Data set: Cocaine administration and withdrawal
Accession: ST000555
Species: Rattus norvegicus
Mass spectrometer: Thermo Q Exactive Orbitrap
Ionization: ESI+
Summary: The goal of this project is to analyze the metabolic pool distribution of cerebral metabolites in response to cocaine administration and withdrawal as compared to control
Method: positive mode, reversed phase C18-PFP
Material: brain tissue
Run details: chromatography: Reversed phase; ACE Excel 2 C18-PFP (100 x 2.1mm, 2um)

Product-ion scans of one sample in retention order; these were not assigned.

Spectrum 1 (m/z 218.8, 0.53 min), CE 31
m/z & Abund \\
200.9 & 1000 \\
218.8 & 52 \\

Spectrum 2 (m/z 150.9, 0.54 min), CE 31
m/z & Abund \\
132.9 & 1000 \\
107.1 & 48 \\
123.1 & 31 \\
109.2 & 31 \\
150.9 & 11 \\

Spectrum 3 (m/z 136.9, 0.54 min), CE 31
m/z & Abund \\
118.1 & 1000 \\
119.1 & 301 \\
108.0 & 141 \\
95.3 & 139 \\
109.2 & 138 \\
117.3 & 118 \\
127.9 & 100 \\
81.0 & 76 \\
93.1 & 74 \\
100.0 & 36 \\

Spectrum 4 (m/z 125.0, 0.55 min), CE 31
m/z & Abund \\
115.2 & 1000 \\
85.0 & 270 \\
97.2 & 141 \\
103.5 & 81 \\
81.0 & 72 \\
98.3 & 65 \\
82.2 & 44 \\
107.2 & 39 \\
99.1 & 38 \\
116.2 & 37 \\

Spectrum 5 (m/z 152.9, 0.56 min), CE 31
m/z & Abund \\
143.7 & 1000 \\
135.1 & 874 \\
134.2 & 252 \\
109.1 & 205 \\
125.2 & 172 \\
108.1 & 140 \\
107.1 & 139 \\
95.0 & 131 \\
136.1 & 108 \\
124.1 & 101 \\

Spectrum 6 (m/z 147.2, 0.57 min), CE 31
m/z & Abund \\
130.2 & 1000 \\
129.3 & 81 \\
115.1 & 15 \\

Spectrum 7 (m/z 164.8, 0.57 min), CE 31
m/z & Abund \\
146.0 & 1000 \\
147.1 & 433 \\
132.0 & 249 \\
136.0 & 168 \\
118.1 & 112 \\
133.1 & 91 \\
121.1 & 85 \\
137.1 & 85 \\
134.1 & 79 \\
123.1 & 72 \\

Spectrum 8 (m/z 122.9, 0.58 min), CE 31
m/z & Abund \\
81.1 & 1000 \\
95.2 & 400 \\
123.1 & 365 \\
99.7 & 233 \\
79.1 & 144 \\
94.1 & 102 \\
104.1 & 99 \\
76.3 & 90 \\
96.1 & 81 \\
57.3 & 80 \\

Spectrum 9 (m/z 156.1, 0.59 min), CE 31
m/z & Abund \\
110.2 & 1000 \\
111.1 & 22 \\
95.1 & 19 \\

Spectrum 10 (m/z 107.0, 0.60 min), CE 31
m/z & Abund \\
89.1 & 1000 \\
88.1 & 197 \\
107.0 & 87 \\
97.5 & 19 \\
79.0 & 18 \\
91.3 & 15 \\
87.0 & 14 \\

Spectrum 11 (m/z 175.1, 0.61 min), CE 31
m/z & Abund \\
158.2 & 1000 \\
157.1 & 720 \\
116.2 & 544 \\
60.2 & 473 \\
130.1 & 363 \\
112.1 & 57 \\
70.1 & 45 \\
114.2 & 41 \\
159.3 & 21 \\
140.2 & 18 \\

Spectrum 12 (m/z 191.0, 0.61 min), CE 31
m/z & Abund \\
122.9 & 1000 \\

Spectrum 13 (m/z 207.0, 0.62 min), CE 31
m/z & Abund \\
122.9 & 1000 \\

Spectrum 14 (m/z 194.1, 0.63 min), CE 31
m/z & Abund \\
125.0 & 1000 \\
123.0 & 42 \\
176.2 & 33 \\
127.0 & 28 \\
126.0 & 24 \\

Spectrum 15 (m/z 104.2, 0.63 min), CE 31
m/z & Abund \\
60.1 & 1000 \\
104.2 & 394 \\
58.1 & 30 \\
61.2 & 13 \\

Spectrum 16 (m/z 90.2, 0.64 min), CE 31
m/z & Abund \\
72.1 & 1000 \\
62.0 & 34 \\
73.1 & 11 \\

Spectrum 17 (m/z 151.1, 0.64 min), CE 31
m/z & Abund \\
132.1 & 1000 \\
107.1 & 390 \\
123.1 & 355 \\
133.2 & 325 \\
134.2 & 317 \\
104.2 & 166 \\
90.2 & 159 \\
109.2 & 137 \\
62.1 & 124 \\
122.1 & 91 \\

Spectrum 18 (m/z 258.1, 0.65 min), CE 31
m/z & Abund \\
104.2 & 1000 \\

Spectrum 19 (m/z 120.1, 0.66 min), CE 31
m/z & Abund \\
102.1 & 1000 \\
74.1 & 971 \\

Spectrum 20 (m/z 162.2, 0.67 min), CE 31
m/z & Abund \\
103.1 & 1000 \\
60.1 & 930 \\
102.1 & 277 \\
85.2 & 63 \\
61.2 & 38 \\
104.2 & 33 \\
162.3 & 15 \\

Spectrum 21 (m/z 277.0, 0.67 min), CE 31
m/z & Abund \\
90.1 & 1000 \\
259.2 & 68 \\
258.5 & 15 \\
122.1 & 11 \\

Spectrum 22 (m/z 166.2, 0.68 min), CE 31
m/z & Abund \\
75.1 & 1000 \\
149.1 & 790 \\
74.1 & 338 \\
147.9 & 72 \\
56.2 & 66 \\
131.1 & 58 \\
102.2 & 46 \\
120.1 & 27 \\
100.1 & 12 \\

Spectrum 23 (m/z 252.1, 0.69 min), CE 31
m/z & Abund \\
234.1 & 1000 \\

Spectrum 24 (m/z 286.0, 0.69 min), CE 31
m/z & Abund \\
268.0 & 1000 \\
90.1 & 36 \\
170.0 & 12 \\

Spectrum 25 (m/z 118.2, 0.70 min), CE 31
m/z & Abund \\
60.1 & 1000 \\
59.1 & 375 \\
118.1 & 188 \\
100.0 & 74 \\
72.1 & 70 \\
61.2 & 30 \\
87.2 & 20 \\

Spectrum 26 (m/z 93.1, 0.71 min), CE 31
m/z & Abund \\
75.2 & 1000 \\
57.2 & 75 \\

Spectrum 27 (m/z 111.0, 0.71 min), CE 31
m/z & Abund \\
83.2 & 1000 \\
69.1 & 572 \\
82.2 & 378 \\
93.2 & 253 \\
101.3 & 170 \\
111.0 & 150 \\
68.1 & 88 \\
81.1 & 72 \\
67.2 & 70 \\
57.4 & 66 \\

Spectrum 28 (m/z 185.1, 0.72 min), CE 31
m/z & Abund \\
93.2 & 1000 \\
75.2 & 33 \\
57.1 & 12 \\

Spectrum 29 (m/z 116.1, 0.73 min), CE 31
m/z & Abund \\
70.1 & 1000 \\
116.1 & 11 \\

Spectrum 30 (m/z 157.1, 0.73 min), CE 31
m/z & Abund \\
111.1 & 1000 \\
112.1 & 50 \\
139.1 & 43 \\

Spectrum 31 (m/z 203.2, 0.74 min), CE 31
m/z & Abund \\
158.2 & 1000 \\
116.1 & 537 \\
88.1 & 382 \\
172.2 & 156 \\
115.3 & 81 \\
159.2 & 70 \\
133.1 & 64 \\
185.1 & 57 \\
70.1 & 51 \\
186.2 & 30 \\

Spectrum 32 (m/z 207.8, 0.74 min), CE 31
m/z & Abund \\
88.2 & 1000 \\
190.1 & 252 \\
189.1 & 138 \\
164.2 & 121 \\
134.1 & 98 \\
103.1 & 93 \\
133.0 & 78 \\
162.1 & 58 \\
188.4 & 51 \\
179.1 & 41 \\

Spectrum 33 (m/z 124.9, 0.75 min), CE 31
m/z & Abund \\
107.2 & 1000 \\
97.2 & 785 \\
84.3 & 604 \\
109.1 & 569 \\
106.1 & 440 \\
82.1 & 371 \\
81.3 & 349 \\
96.2 & 311 \\
108.1 & 303 \\
68.1 & 157 \\

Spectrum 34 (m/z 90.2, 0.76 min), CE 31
m/z & Abund \\
72.2 & 1000 \\
61.9 & 198 \\
73.0 & 51 \\

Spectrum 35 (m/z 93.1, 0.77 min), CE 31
m/z & Abund \\
75.2 & 1000 \\
57.1 & 67 \\

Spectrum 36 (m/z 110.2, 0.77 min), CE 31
m/z & Abund \\
93.1 & 1000 \\
101.2 & 270 \\
83.1 & 39 \\
81.3 & 37 \\
67.0 & 19 \\
68.2 & 18 \\
82.2 & 17 \\
110.2 & 12 \\

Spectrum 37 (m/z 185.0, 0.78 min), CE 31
m/z & Abund \\
93.2 & 1000 \\
167.1 & 62 \\
75.1 & 42 \\
110.1 & 38 \\
139.1 & 20 \\
57.1 & 19 \\
142.1 & 13 \\
157.1 & 13 \\

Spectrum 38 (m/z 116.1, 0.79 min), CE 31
m/z & Abund \\
70.1 & 1000 \\
116.1 & 12 \\
71.2 & 11 \\

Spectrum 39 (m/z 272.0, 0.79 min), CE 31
m/z & Abund \\
254.9 & 1000 \\
93.2 & 64 \\

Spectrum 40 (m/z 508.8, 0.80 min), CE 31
m/z & Abund \\
254.9 & 1000 \\
416.6 & 403 \\
346.4 & 104 \\
254.1 & 75 \\
347.1 & 48 \\
473.1 & 47 \\
392.8 & 40 \\
451.3 & 35 \\
405.5 & 30 \\
490.0 & 30 \\

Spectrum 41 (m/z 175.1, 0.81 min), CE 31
m/z & Abund \\
112.0 & 1000 \\
129.0 & 767 \\
157.1 & 260 \\
70.1 & 44 \\
158.2 & 39 \\
115.1 & 28 \\
116.2 & 27 \\
130.1 & 17 \\
139.8 & 17 \\
139.2 & 16 \\

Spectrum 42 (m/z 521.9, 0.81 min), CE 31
m/z & Abund \\
486.7 & 1000 \\
324.9 & 677 \\
485.8 & 136 \\
504.7 & 113 \\
342.9 & 107 \\
503.7 & 18 \\
163.0 & 15 \\
289.0 & 12 \\
341.9 & 10 \\

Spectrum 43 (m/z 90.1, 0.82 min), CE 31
m/z & Abund \\
72.1 & 1000 \\
61.9 & 419 \\
73.2 & 44 \\
60.9 & 43 \\
57.2 & 14 \\

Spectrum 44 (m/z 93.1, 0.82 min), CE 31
m/z & Abund \\
75.2 & 1000 \\
57.1 & 69 \\

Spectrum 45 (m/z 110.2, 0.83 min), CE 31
m/z & Abund \\
93.1 & 1000 \\
67.2 & 42 \\
82.2 & 31 \\
68.2 & 21 \\
83.1 & 16 \\
110.3 & 15 \\

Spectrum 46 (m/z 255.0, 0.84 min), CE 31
m/z & Abund \\
123.1 & 1000 \\

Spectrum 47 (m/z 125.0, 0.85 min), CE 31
m/z & Abund \\
107.1 & 1000 \\
97.1 & 380 \\
96.0 & 269 \\
106.0 & 228 \\
125.1 & 129 \\
108.1 & 90 \\
81.2 & 83 \\
82.2 & 73 \\
68.2 & 67 \\
83.2 & 59 \\

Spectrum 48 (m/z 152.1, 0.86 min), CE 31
m/z & Abund \\
135.1 & 1000 \\
107.1 & 893 \\
123.2 & 583 \\
134.3 & 458 \\
109.2 & 430 \\
133.1 & 350 \\
124.2 & 203 \\
108.1 & 159 \\
110.1 & 110 \\
93.2 & 95 \\

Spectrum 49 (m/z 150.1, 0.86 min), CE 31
m/z & Abund \\
150.1 & 1000 \\
132.0 & 865 \\
133.2 & 558 \\
131.0 & 464 \\
103.1 & 337 \\
90.1 & 173 \\
109.1 & 146 \\
122.3 & 132 \\
121.2 & 112 \\
113.7 & 86 \\

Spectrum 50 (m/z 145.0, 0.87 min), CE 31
m/z & Abund \\
85.1 & 1000 \\
127.1 & 721 \\
99.1 & 102 \\
86.2 & 55 \\
103.1 & 45 \\
126.1 & 29 \\
98.3 & 24 \\
101.2 & 13 \\

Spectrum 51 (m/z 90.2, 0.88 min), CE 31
m/z & Abund \\
72.1 & 1000 \\
61.9 & 648 \\
61.2 & 72 \\
73.0 & 40 \\
59.9 & 34 \\
90.1 & 23 \\
57.2 & 15 \\

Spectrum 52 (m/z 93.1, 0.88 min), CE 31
m/z & Abund \\
75.2 & 1000 \\
57.1 & 78 \\

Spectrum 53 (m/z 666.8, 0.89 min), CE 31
m/z & Abund \\
648.6 & 1000 \\
649.4 & 238 \\
410.0 & 219 \\
485.6 & 215 \\
433.6 & 194 \\
552.4 & 183 \\
637.3 & 168 \\
577.4 & 153 \\
550.5 & 150 \\
249.0 & 139 \\

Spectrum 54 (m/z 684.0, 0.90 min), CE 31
m/z & Abund \\
486.7 & 1000 \\
267.0 & 377 \\
485.8 & 333 \\
324.9 & 288 \\
429.0 & 279 \\
648.9 & 223 \\
666.8 & 219 \\
341.0 & 137 \\
648.2 & 108 \\
504.6 & 89 \\

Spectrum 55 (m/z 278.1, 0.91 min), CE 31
m/z & Abund \\
260.1 & 1000 \\

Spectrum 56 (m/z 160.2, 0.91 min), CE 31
m/z & Abund \\
101.1 & 1000 \\
60.1 & 766 \\
83.1 & 71 \\
102.1 & 35 \\
61.2 & 19 \\
55.2 & 19 \\
143.1 & 17 \\
142.1 & 16 \\
160.2 & 11 \\

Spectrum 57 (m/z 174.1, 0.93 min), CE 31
m/z & Abund \\
114.1 & 1000 \\
155.8 & 103 \\
70.1 & 46 \\
112.1 & 33 \\
155.1 & 19 \\

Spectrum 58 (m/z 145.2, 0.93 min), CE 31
m/z & Abund \\
85.1 & 1000 \\
127.0 & 674 \\
99.1 & 101 \\
86.2 & 61 \\
103.2 & 50 \\
98.1 & 17 \\
128.2 & 10 \\

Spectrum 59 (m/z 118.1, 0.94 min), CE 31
m/z & Abund \\
72.2 & 1000 \\

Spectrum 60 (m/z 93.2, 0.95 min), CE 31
m/z & Abund \\
57.2 & 1000 \\
75.3 & 894 \\

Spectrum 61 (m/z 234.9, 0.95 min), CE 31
m/z & Abund \\
118.1 & 1000 \\
217.1 & 39 \\
72.1 & 28 \\
179.2 & 14 \\

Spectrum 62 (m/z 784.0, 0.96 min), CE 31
m/z & Abund \\
324.9 & 1000 \\
486.7 & 673 \\
486.1 & 223 \\
648.9 & 132 \\
666.8 & 68 \\
288.8 & 56 \\
271.0 & 51 \\
648.2 & 43 \\
504.9 & 37 \\
342.9 & 31 \\

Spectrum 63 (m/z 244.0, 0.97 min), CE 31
m/z & Abund \\
112.2 & 1000 \\

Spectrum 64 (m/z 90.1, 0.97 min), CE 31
m/z & Abund \\
71.9 & 1000 \\
62.2 & 632 \\

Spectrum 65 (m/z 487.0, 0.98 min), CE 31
m/z & Abund \\
244.0 & 1000 \\

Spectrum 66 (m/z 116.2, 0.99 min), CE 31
m/z & Abund \\
70.1 & 1000 \\
99.2 & 58 \\
84.0 & 45 \\
71.1 & 40 \\
116.3 & 36 \\
98.1 & 30 \\
73.2 & 23 \\
85.2 & 22 \\
88.1 & 18 \\
87.5 & 10 \\

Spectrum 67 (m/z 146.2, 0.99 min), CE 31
m/z & Abund \\
128.1 & 1000 \\
85.1 & 928 \\
87.1 & 878 \\
127.1 & 727 \\
104.1 & 714 \\
129.1 & 569 \\
86.1 & 429 \\
99.0 & 140 \\
60.2 & 131 \\
103.3 & 72 \\

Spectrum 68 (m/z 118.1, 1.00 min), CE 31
m/z & Abund \\
72.1 & 1000 \\

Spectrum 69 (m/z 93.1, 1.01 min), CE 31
m/z & Abund \\
75.1 & 1000 \\
57.1 & 129 \\

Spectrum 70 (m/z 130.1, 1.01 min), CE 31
m/z & Abund \\
84.1 & 1000 \\
112.1 & 391 \\
85.2 & 19 \\
130.1 & 14 \\

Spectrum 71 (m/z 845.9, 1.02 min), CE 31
m/z & Abund \\
815.1 & 1000 \\
486.9 & 865 \\
784.1 & 781 \\
810.2 & 464 \\
811.1 & 413 \\
733.5 & 334 \\
828.7 & 301 \\
643.2 & 178 \\
432.0 & 159 \\
487.6 & 153 \\

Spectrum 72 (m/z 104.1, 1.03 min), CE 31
m/z & Abund \\
62.1 & 1000 \\
86.1 & 897 \\
87.2 & 140 \\

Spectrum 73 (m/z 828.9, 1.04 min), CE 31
m/z & Abund \\
324.8 & 1000 \\
486.7 & 784 \\
648.9 & 726 \\
485.9 & 316 \\
810.5 & 286 \\
342.5 & 74 \\
647.7 & 44 \\
271.0 & 40 \\
811.2 & 39 \\
450.8 & 36 \\

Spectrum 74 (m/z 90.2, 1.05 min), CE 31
m/z & Abund \\
72.1 & 1000 \\
62.0 & 522 \\
61.2 & 205 \\
73.2 & 52 \\
90.2 & 46 \\

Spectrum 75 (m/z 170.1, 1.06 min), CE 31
m/z & Abund \\
124.1 & 1000 \\
153.1 & 216 \\

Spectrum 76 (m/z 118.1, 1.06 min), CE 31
m/z & Abund \\
72.1 & 1000 \\

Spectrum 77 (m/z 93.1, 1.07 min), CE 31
m/z & Abund \\
75.1 & 1000 \\
57.1 & 126 \\

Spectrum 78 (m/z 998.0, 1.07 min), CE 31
m/z & Abund \\
486.7 & 1000 \\
324.9 & 787 \\
648.8 & 614 \\
486.1 & 319 \\
666.7 & 128 \\
810.9 & 118 \\
828.7 & 82 \\
648.1 & 82 \\
289.0 & 36 \\
504.2 & 35 \\

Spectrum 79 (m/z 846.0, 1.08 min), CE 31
m/z & Abund \\
648.9 & 1000 \\
324.7 & 225 \\
486.7 & 190 \\
811.0 & 185 \\
828.1 & 142 \\
511.3 & 119 \\
422.2 & 93 \\
492.0 & 65 \\

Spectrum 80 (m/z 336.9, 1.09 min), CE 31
m/z & Abund \\
169.2 & 1000 \\

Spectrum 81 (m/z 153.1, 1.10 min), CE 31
m/z & Abund \\
136.1 & 1000 \\
107.1 & 315 \\

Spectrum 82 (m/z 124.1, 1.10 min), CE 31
m/z & Abund \\
124.0 & 1000 \\
95.4 & 56 \\
78.0 & 37 \\
106.0 & 35 \\
97.1 & 31 \\
79.1 & 27 \\
81.2 & 21 \\
107.2 & 17 \\
96.0 & 16 \\
80.1 & 13 \\

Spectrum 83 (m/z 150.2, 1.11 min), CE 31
m/z & Abund \\
133.0 & 1000 \\
104.1 & 299 \\
134.1 & 30 \\
102.2 & 10 \\

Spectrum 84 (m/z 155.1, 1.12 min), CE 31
m/z & Abund \\
137.1 & 1000 \\
138.1 & 940 \\
108.1 & 312 \\
109.1 & 266 \\
107.1 & 84 \\
136.2 & 78 \\
103.2 & 11 \\

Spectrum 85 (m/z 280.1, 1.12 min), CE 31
m/z & Abund \\
262.1 & 1000 \\

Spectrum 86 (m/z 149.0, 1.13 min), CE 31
m/z & Abund \\
133.0 & 1000 \\
104.1 & 308 \\
131.1 & 43 \\
102.2 & 12 \\

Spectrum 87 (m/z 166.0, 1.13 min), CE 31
m/z & Abund \\
148.9 & 1000 \\
131.1 & 27 \\

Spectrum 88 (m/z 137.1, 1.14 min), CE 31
m/z & Abund \\
137.1 & 1000 \\
119.1 & 479 \\
81.2 & 177 \\
95.2 & 128 \\
57.3 & 101 \\
90.0 & 50 \\
94.1 & 35 \\
110.3 & 30 \\
91.1 & 29 \\
100.2 & 28 \\

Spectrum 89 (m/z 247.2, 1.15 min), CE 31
m/z & Abund \\
187.1 & 1000 \\
175.1 & 820 \\
188.1 & 501 \\
229.2 & 449 \\
114.1 & 413 \\
213.2 & 259 \\
115.1 & 204 \\
230.2 & 185 \\
148.1 & 138 \\
212.2 & 117 \\

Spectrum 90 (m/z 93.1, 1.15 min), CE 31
m/z & Abund \\
75.1 & 1000 \\
57.1 & 130 \\

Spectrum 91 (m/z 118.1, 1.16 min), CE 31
m/z & Abund \\
72.1 & 1000 \\

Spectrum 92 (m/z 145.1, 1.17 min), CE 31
m/z & Abund \\
85.1 & 1000 \\
127.0 & 504 \\
86.1 & 63 \\
103.1 & 46 \\
99.2 & 39 \\

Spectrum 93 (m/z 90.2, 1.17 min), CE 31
m/z & Abund \\
72.2 & 1000 \\
61.6 & 485 \\
62.2 & 450 \\
72.9 & 98 \\
60.8 & 67 \\
57.2 & 19 \\
90.2 & 19 \\

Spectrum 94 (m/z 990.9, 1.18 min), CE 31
m/z & Abund \\
972.7 & 1000 \\
810.8 & 398 \\
824.1 & 286 \\
890.4 & 243 \\
804.0 & 216 \\
899.8 & 200 \\
973.6 & 178 \\
648.0 & 161 \\
963.4 & 134 \\
289.0 & 108 \\

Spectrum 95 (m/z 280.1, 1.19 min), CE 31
m/z & Abund \\
262.1 & 1000 \\
221.2 & 57 \\
234.2 & 12 \\
205.0 & 10 \\

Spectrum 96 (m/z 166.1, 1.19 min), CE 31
m/z & Abund \\
148.9 & 1000 \\
120.2 & 45 \\
166.1 & 32 \\
131.1 & 25 \\
124.1 & 22 \\
138.1 & 21 \\
123.2 & 21 \\
150.1 & 16 \\
147.1 & 15 \\
137.0 & 11 \\

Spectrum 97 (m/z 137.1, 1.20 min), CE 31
m/z & Abund \\
137.1 & 1000 \\
81.2 & 468 \\
119.1 & 403 \\
95.1 & 389 \\
100.1 & 274 \\
94.4 & 131 \\
89.9 & 131 \\
109.1 & 108 \\
101.2 & 89 \\
118.1 & 85 \\

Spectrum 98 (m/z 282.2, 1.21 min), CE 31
m/z & Abund \\
150.1 & 1000 \\
263.1 & 29 \\
151.1 & 26 \\

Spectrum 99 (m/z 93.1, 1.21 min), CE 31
m/z & Abund \\
75.1 & 1000 \\
57.2 & 133 \\

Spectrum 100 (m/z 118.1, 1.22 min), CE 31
m/z & Abund \\
72.1 & 1000 \\
